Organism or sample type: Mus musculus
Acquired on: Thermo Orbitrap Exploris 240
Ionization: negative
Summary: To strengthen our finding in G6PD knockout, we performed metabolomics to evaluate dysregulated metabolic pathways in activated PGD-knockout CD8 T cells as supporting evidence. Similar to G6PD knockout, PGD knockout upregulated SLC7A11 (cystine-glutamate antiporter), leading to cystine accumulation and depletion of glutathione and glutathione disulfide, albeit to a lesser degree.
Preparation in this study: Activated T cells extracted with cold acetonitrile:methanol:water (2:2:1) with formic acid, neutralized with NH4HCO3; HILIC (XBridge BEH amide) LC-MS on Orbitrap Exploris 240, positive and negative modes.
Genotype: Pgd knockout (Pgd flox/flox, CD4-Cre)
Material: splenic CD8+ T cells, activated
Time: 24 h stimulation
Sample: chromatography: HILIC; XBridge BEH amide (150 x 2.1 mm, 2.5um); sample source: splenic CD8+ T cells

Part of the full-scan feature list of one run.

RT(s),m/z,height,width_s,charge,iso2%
768,217.030,5.7e4,10,-,-
768,217.039,4.9e4,8,-,-
768,188.010,4.8e4,7,-,-
768,253.010,3.5e4,8,-,-
771,172.958,3.5e5,32,-,-
771,267.012,2.1e5,16,1,7
771,210.932,4.2e4,13,-,-
772,133.014,7.0e5,6,-,-
772,134.895,6.0e5,4,-,-
772,96.970,4.4e5,4,-,-
772,160.025,2.7e5,8,1,-
772,134.865,2.1e5,4,-,-
772,136.892,2.0e5,7,-,-
772,98.967,1.7e5,8,-,-
772,136.863,4.8e4,6,-,-
774,115.004,3.0e5,4,-,-
774,233.103,6.1e4,31,1,-
775,382.074,4.6e5,8,1,7
775,159.078,3.4e5,5,1,-
775,193.036,1.8e5,10,1,-
775,404.056,5.6e4,8,-,-
776,94.981,6.1e5,42,-,-
776,285.095,7.3e4,7,-,-
776,204.971,4.6e4,18,-,-
776,133.010,3.9e4,8,-,-
778,133.011,1.3e5,7,-,-
778,220.119,8.9e4,8,-,-
778,234.976,6.8e4,91,-,-
778,188.939,5.7e4,16,-,-
778,146.082,4.8e4,9,-,-
778,181.060,4.2e4,7,-,-
779,145.061,3.6e5,6,-,-
779,215.937,1.2e5,8,-,-
779,267.072,3.5e4,8,-,-
780,205.072,2.5e5,22,1,-
780,71.014,1.8e5,18,-,-
780,374.977,8.8e4,5,-,-
780,452.095,8.0e4,16,1,8
780,376.974,5.9e4,5,-,-
780,365.002,5.1e4,8,-,-
780,330.992,4.9e4,10,-,-
780,346.992,4.5e4,8,-,-
780,232.939,4.5e4,6,-,-
780,249.047,4.4e4,4,-,-
780,263.114,4.2e4,43,-,-
780,378.973,3.6e4,5,-,-
782,236.988,6.6e5,14,-,-
782,168.028,3.8e5,4,1,-
782,235.992,1.6e5,12,-,-
782,299.025,1.4e5,18,-,-
782,279.035,1.1e5,14,-,-
782,314.966,1.1e5,5,-,-
782,302.045,9.2e4,6,-,-
782,146.064,8.5e4,5,-,-
782,522.032,6.6e4,5,-,-
782,249.098,6.4e4,17,-,-
782,250.031,5.8e4,6,-,-
782,377.001,5.6e4,5,-,-
782,365.080,4.9e4,8,-,-
782,298.028,3.6e4,31,-,-
782,364.085,3.5e4,9,-,-
782,260.058,3.3e4,8,-,-
783,348.000,4.6e5,12,1,-
783,304.061,1.5e5,21,1,6
783,133.018,1.4e5,10,-,-
783,183.971,1.2e5,9,-,-
783,133.019,4.9e4,10,-,-
783,145.058,4.2e4,9,-,-
783,399.094,3.9e4,8,-,-
784,168.028,5.3e5,8,1,-
784,102.056,5.2e5,6,1,-
784,228.049,2.4e5,8,1,-
784,293.099,2.1e5,6,1,-
784,202.079,1.7e5,12,-,-
784,261.987,1.3e5,6,-,-
784,245.971,1.2e5,9,-,-
784,403.555,1.1e5,6,-,-
784,247.843,1.1e5,30,-,-
784,227.693,1.0e5,10,-,-
784,331.055,9.4e4,6,-,-
784,349.017,8.5e4,6,-,-
784,147.043,7.6e4,6,-,-
784,324.094,6.5e4,6,-,-
784,386.032,6.2e4,8,-,-
784,307.140,6.1e4,42,-,-
784,354.011,4.6e4,6,-,-
784,484.115,4.5e4,6,-,-
784,201.981,4.3e4,9,-,-
784,249.841,3.9e4,30,-,-
784,244.014,3.8e4,8,-,-
784,353.027,3.6e4,8,-,-
785,314.097,4.3e5,9,1,-
785,127.051,4.0e5,10,1,22
785,101.024,3.5e5,21,-,-
785,227.065,2.7e5,14,1,-
785,337.064,2.6e5,9,1,-
785,283.264,1.8e5,5,1,-
785,256.236,7.0e4,5,-,-
785,348.033,6.4e4,8,-,-
785,103.040,4.6e4,12,-,-
785,307.115,4.1e4,5,-,-
785,359.043,4.1e4,9,-,-
785,221.067,3.9e4,24,-,-
785,147.066,3.9e4,10,-,-
785,263.982,3.7e4,8,-,-
785,506.098,3.6e4,6,-,-
785,292.115,3.6e4,8,-,-
785,261.003,3.4e4,8,-,-
785,331.046,3.4e4,6,-,-
787,130.088,5.1e5,11,-,-
787,88.988,4.5e5,21,-,-
787,116.072,2.8e5,11,-,-
787,113.036,2.1e5,13,-,-
787,246.987,6.0e4,8,-,-
787,353.035,3.6e4,8,-,-
788,167.044,1.2e5,16,-,-
788,313.113,9.8e4,12,1,-
789,301.066,3.5e5,5,1,-
789,146.065,2.9e5,9,-,-
789,246.043,2.2e5,8,1,-
789,112.937,1.7e5,5,-,-
789,335.003,6.4e4,7,-,-
789,323.048,5.5e4,5,-,-
789,245.046,4.4e4,8,-,-
789,299.097,4.4e4,12,-,-
791,175.036,2.5e5,7,-,-
791,308.080,4.7e4,9,-,-
791,72.009,3.9e4,14,-,-
792,88.040,5.4e5,14,1,-
792,219.563,2.4e5,7,2,-
792,300.082,2.2e5,9,1,-
792,440.132,2.0e5,5,1,-
792,334.019,1.4e5,9,1,32
792,292.993,1.2e5,10,1,36
792,114.020,9.5e4,14,-,-
792,154.012,6.5e4,10,-,-
792,186.038,5.0e4,12,-,-
792,378.974,4.1e4,12,-,-
792,248.969,4.0e4,12,1,63
792,213.049,3.8e4,16,-,-
792,303.024,3.8e4,7,-,-
793,287.050,6.8e5,8,1,-
793,320.988,3.9e5,8,1,34
793,320.004,7.1e4,10,-,-
793,286.066,5.8e4,10,-,-
793,442.068,5.7e4,7,-,-
793,227.691,4.7e4,7,-,-
793,160.062,4.7e4,7,-,-
793,296.038,4.4e4,7,-,-
793,322.064,3.4e4,10,-,-
795,125.900,6.2e5,10,-,-
795,249.967,5.5e5,15,1,11
795,75.009,1.8e5,14,-,-
795,201.099,1.2e5,7,-,-
795,132.868,1.1e5,14,-,-
795,143.976,9.8e4,8,-,-
795,96.970,8.6e4,7,-,-
795,214.033,8.4e4,10,-,-
795,191.056,8.2e4,21,-,-
795,173.045,5.9e4,20,-,-
795,309.032,5.9e4,8,-,-
795,223.798,5.8e4,21,-,-
795,265.068,5.2e4,8,-,-
795,342.968,4.6e4,8,-,-
795,221.801,4.1e4,24,-,-
795,134.865,4.1e4,14,-,-
796,130.088,7.2e5,27,1,-
796,116.072,3.6e5,14,-,-
796,231.956,1.1e5,8,-,-
796,236.015,4.8e4,7,-,-
798,194.906,5.7e5,4,-,-
798,321.088,3.5e5,8,1,-
798,251.980,3.1e5,4,-,-
798,606.075,2.1e5,7,1,-
798,222.135,1.4e5,22,1,-
798,229.998,1.2e5,6,-,-
798,302.534,1.1e5,6,2,-
798,608.082,7.9e4,7,1,-
798,195.906,7.6e4,7,-,-
798,303.537,3.7e4,6,-,-
798,337.035,3.4e4,8,1,-
799,194.931,3.5e5,5,1,-
799,143.916,1.8e5,19,-,-
799,194.921,1.7e5,5,-,-
799,245.845,1.0e5,28,-,-
799,866.355,7.7e4,7,2,-
799,346.054,4.7e4,8,-,-
799,419.054,3.7e4,5,-,-
800,259.840,6.3e5,5,-,-
800,196.931,4.7e5,5,-,-
800,195.927,4.4e5,6,-,-
800,314.877,3.0e5,6,-,-
800,292.895,2.4e5,4,-,-
800,254.894,2.3e5,5,-,-
800,176.917,2.2e5,6,-,-
800,194.933,2.1e5,5,-,-
800,97.959,2.1e5,6,-,-
800,202.079,2.0e5,6,1,-
800,285.917,1.7e5,6,-,-
800,179.883,1.5e5,6,-,-
800,344.004,1.5e5,8,1,-
800,178.963,1.4e5,6,-,-
800,227.693,1.3e5,8,-,-
800,218.905,8.3e4,6,-,-
800,287.913,7.1e4,6,-,-
800,383.883,7.1e4,6,-,-
800,194.919,5.2e4,6,-,-
800,143.035,4.9e4,23,-,-
800,641.091,4.6e4,9,1,-
800,314.946,4.2e4,57,-,-
800,316.873,4.1e4,5,-,-
800,295.894,3.5e4,5,-,-
800,164.072,3.5e4,76,-,-
800,171.911,3.4e4,15,-,-
802,85.030,5.6e5,7,1,-
802,111.009,3.5e5,7,-,-
802,194.922,1.8e5,5,-,-
802,127.897,1.1e5,185,-,-
802,134.895,7.4e4,12,-,-
802,118.942,6.3e4,8,-,-
802,452.029,6.2e4,7,-,-
802,187.025,5.3e4,8,-,-
802,232.883,5.2e4,6,-,-
802,434.825,4.7e4,6,-,-
802,312.016,4.4e4,5,-,-
803,214.049,6.6e5,7,1,-
803,354.061,1.8e5,9,1,-
803,336.859,1.8e5,8,-,-
803,268.974,8.0e4,5,-,-
803,175.937,4.6e4,6,-,-
803,456.807,4.5e4,6,-,-
803,78.959,4.3e4,9,-,-
803,203.023,3.5e4,59,-,-
804,238.987,3.5e5,5,-,-
804,242.080,3.1e5,7,1,-
804,266.958,3.0e5,5,-,-
804,171.007,2.4e5,8,-,-
804,174.088,1.4e5,10,-,-
804,131.083,1.2e5,10,-,-
804,270.926,8.7e4,5,-,-
804,268.916,8.1e4,5,-,-
804,229.998,7.2e4,5,-,-
804,318.096,5.7e4,8,-,-
804,200.945,4.2e4,14,-,-
806,125.900,4.6e5,19,-,-
806,565.048,2.8e5,7,1,-
806,96.969,1.7e5,14,-,-
806,168.991,1.3e5,7,-,-
806,175.025,9.1e4,7,-,-
806,139.040,9.1e4,6,-,-
806,274.105,7.3e4,7,-,-
806,273.962,4.8e4,14,-,-
806,426.997,4.8e4,7,-,-
806,313.053,3.7e4,8,-,-
806,210.029,3.3e4,7,-,-
807,164.012,3.7e5,6,-,-
807,201.026,2.7e5,64,-,-
807,217.003,2.5e5,79,-,-
807,236.988,1.4e5,9,-,-
807,351.011,1.1e5,8,-,-
807,173.046,1.1e5,14,1,-
807,567.055,1.0e5,7,1,-
807,299.025,8.2e4,8,-,-
807,197.058,8.1e4,9,-,-
807,307.955,5.5e4,30,-,-
807,333.024,5.1e4,6,-,-
807,287.050,4.7e4,11,-,-
807,462.067,4.5e4,6,-,-
807,231.956,4.2e4,8,-,-
807,249.098,4.2e4,13,-,-
807,143.976,4.1e4,8,-,-
807,240.871,3.8e4,14,-,-
807,377.001,3.6e4,6,-,-
807,235.992,3.3e4,8,-,-
808,116.929,3.9e5,22,-,-
808,159.078,2.1e5,8,-,-
808,191.056,1.6e5,13,1,-
808,305.959,1.6e5,27,-,-
808,205.072,1.5e5,14,1,-
808,195.906,1.4e5,13,1,-
808,236.953,1.2e5,13,-,-
808,272.883,7.3e4,13,-,-
808,112.040,6.0e4,16,-,-
808,192.911,3.4e4,13,-,-
810,173.093,8.2e4,8,-,-
810,236.015,7.0e4,13,-,-
812,662.103,1.8e5,7,1,9
812,540.054,3.7e4,7,-,-
813,172.958,2.5e5,11,-,-
813,120.013,2.3e5,10,-,-
813,260.999,2.2e5,8,1,7
813,99.006,2.1e5,16,-,-
813,338.067,8.2e4,8,-,-
813,174.992,7.8e4,62,-,-
813,196.994,6.0e4,10,-,-
813,354.956,4.6e4,11,-,-
813,181.009,3.7e4,13,-,-
813,247.057,3.3e4,8,-,-
815,333.060,1.8e5,7,-,-
815,337.083,1.5e5,8,1,-
815,214.833,1.2e5,101,-,-
815,197.058,8.3e4,8,-,-
815,196.054,6.3e4,17,-,-
815,154.947,4.0e4,14,-,-
817,229.012,3.5e5,11,1,-
817,147.030,2.5e5,11,1,-
817,78.959,2.3e5,7,-,-
817,205.035,1.1e5,9,-,-
817,215.033,4.1e4,8,-,-
817,216.830,3.6e4,99,-,-
818,184.986,4.9e5,9,-,-
818,88.988,2.5e5,8,-,-
818,166.975,1.4e5,9,-,-
818,154.975,1.1e5,8,-,-
818,210.992,9.6e4,6,-,-
818,298.927,5.9e4,9,-,-
818,261.059,5.2e4,8,-,-
818,268.916,5.0e4,9,-,-
818,186.992,3.7e4,11,-,-
820,199.001,4.4e5,9,-,-
820,161.046,2.6e5,9,-,-
820,296.978,2.1e5,7,-,-
820,445.052,1.7e5,8,-,-
820,266.968,1.4e5,6,-,-
820,225.062,1.1e5,7,-,-
820,282.963,1.0e5,7,-,-
820,191.015,9.9e4,18,-,-
820,168.991,9.8e4,12,-,-
820,191.026,9.7e4,13,-,-
820,326.989,9.1e4,7,-,-
820,394.954,8.5e4,6,-,-
820,217.012,8.3e4,7,-,-
820,314.989,6.1e4,7,-,-
820,252.952,5.6e4,4,-,-
820,395.063,5.4e4,7,-,-
820,299.015,5.0e4,6,-,-
820,196.976,5.0e4,9,-,-
820,364.943,4.8e4,6,-,-
820,296.983,4.3e4,15,-,-
820,264.952,3.8e4,9,-,-
820,396.991,3.6e4,7,-,-
820,191.012,3.4e4,15,-,-
821,314.906,4.4e5,21,-,-
821,412.881,3.7e5,16,-,-
821,488.877,3.7e5,10,-,-
821,202.079,3.3e5,12,1,-
821,512.823,2.6e5,15,1,-
821,87.009,2.4e5,23,-,-
821,610.800,1.9e5,13,-,-
821,227.693,1.7e5,15,-,-
821,510.859,1.4e5,13,-,-
821,174.988,1.2e5,7,-,-
821,248.973,1.1e5,31,-,-
821,156.991,7.7e4,15,-,-
821,289.033,7.5e4,7,-,-
821,608.837,6.9e4,12,-,-
821,386.972,5.1e4,9,-,-
821,118.999,4.2e4,13,-,-
821,403.554,3.9e4,6,-,-
823,481.000,7.5e5,9,1,47
823,184.002,6.8e5,7,-,-
823,216.928,5.4e5,13,-,-
823,523.057,4.1e5,7,1,7
823,578.978,2.7e5,7,1,42
823,158.925,2.4e5,10,-,-
823,193.026,1.9e5,15,-,-
823,227.691,1.9e5,6,-,-
823,281.979,1.5e5,7,-,-
823,586.855,1.4e5,7,-,-
823,541.021,1.4e5,9,1,61
823,485.994,1.3e5,9,1,48
823,193.024,1.3e5,16,-,-
823,198.983,1.3e5,52,-,-
823,288.997,1.1e5,12,-,-
823,676.955,6.5e4,7,-,-
823,379.954,4.9e4,7,-,-
823,80.963,4.8e4,10,-,-
823,621.035,4.4e4,6,-,-
823,472.977,4.2e4,7,-,-
823,238.982,3.8e4,12,-,-
823,392.903,3.8e4,9,-,-
823,306.961,3.7e4,13,-,-
823,209.030,3.6e4,18,-,-
823,678.950,3.5e4,6,-,-
824,426.021,6.5e5,9,1,8
824,174.947,6.0e5,18,-,-
824,603.966,4.8e5,7,1,14
824,611.145,2.9e5,6,1,-
824,263.475,2.9e5,9,2,-
824,470.971,2.7e5,7,-,-
824,198.918,2.1e5,15,-,-
824,667.065,2.1e5,7,1,45
824,336.994,2.1e5,16,-,-
824,312.464,1.8e5,7,2,-
824,587.980,1.4e5,9,1,-
824,333.029,1.3e5,7,-,-
824,305.069,1.2e5,6,-,-
824,178.884,1.2e5,9,-,-
824,701.943,1.1e5,6,-,-
824,374.941,9.1e4,9,-,-
